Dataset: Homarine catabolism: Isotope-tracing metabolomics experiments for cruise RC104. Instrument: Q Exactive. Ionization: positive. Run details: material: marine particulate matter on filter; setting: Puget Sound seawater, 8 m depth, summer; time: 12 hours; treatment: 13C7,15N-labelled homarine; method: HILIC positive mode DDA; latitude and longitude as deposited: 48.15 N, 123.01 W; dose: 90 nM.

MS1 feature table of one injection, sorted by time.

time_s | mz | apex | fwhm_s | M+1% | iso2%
444 | 206.0458 | 1.3e4 | 19 | - | -
444 | 197.1285 | 1.3e4 | 60 | - | -
444 | 275.1754 | 9.8e3 | 29 | - | -
444 | 237.1960 | 8.4e3 | 25 | - | -
444 | 103.9560 | 8.2e3 | 35 | - | -
446 | 201.0523 | 5.7e4 | 18 | - | -
446 | 286.1417 | 4.2e4 | 21 | - | -
446 | 148.0968 | 2.3e4 | 21 | - | -
446 | 311.1407 | 1.3e4 | 24 | - | -
446 | 140.0107 | 1.3e4 | 30 | - | -
446 | 197.0921 | 1.3e4 | 28 | - | -
446 | 134.1289 | 1.2e4 | 14 | - | -
446 | 247.9066 | 1.1e4 | 43 | - | -
446 | 253.1182 | 1.1e4 | 35 | - | -
446 | 175.1078 | 8.7e3 | 42 | - | -
446 | 141.1386 | 7.7e3 | 46 | - | -
446 | 154.1339 | 7.2e3 | 24 | - | -
446 | 199.1693 | 7.1e3 | 11 | - | -
446 | 253.9235 | 6.7e3 | 25 | - | -
447 | 227.1026 | 3.0e4 | 23 | - | -
447 | 338.1603 | 1.3e4 | 19 | - | -
447 | 60.0581 | 1.3e4 | 15 | - | -
447 | 150.1126 | 1.1e4 | 11 | - | -
447 | 112.0998 | 9.7e3 | 41 | - | -
447 | 184.8890 | 9.4e3 | 50 | - | -
447 | 226.1312 | 9.2e3 | 18 | - | -
447 | 168.0656 | 9.2e3 | 26 | - | -
447 | 250.8917 | 8.7e3 | 30 | - | -
447 | 239.1422 | 7.4e3 | 38 | - | -
448 | 113.0479 | 1.6e4 | 10 | - | -
448 | 76.0887 | 1.0e4 | 13 | - | -
448 | 164.9814 | 8.4e3 | 63 | - | -
448 | 222.1124 | 8.3e3 | 73 | - | -
448 | 194.0815 | 7.7e3 | 18 | - | -
448 | 114.1047 | 7.1e3 | 10 | - | -
450 | 134.0326 | 1.5e4 | 14 | - | -
450 | 180.1019 | 9.7e3 | 72 | - | -
450 | 120.1021 | 8.5e3 | 20 | - | -
450 | 94.5462 | 8.1e3 | 14 | - | -
451 | 158.0950 | 1.0e4 | 17 | - | -
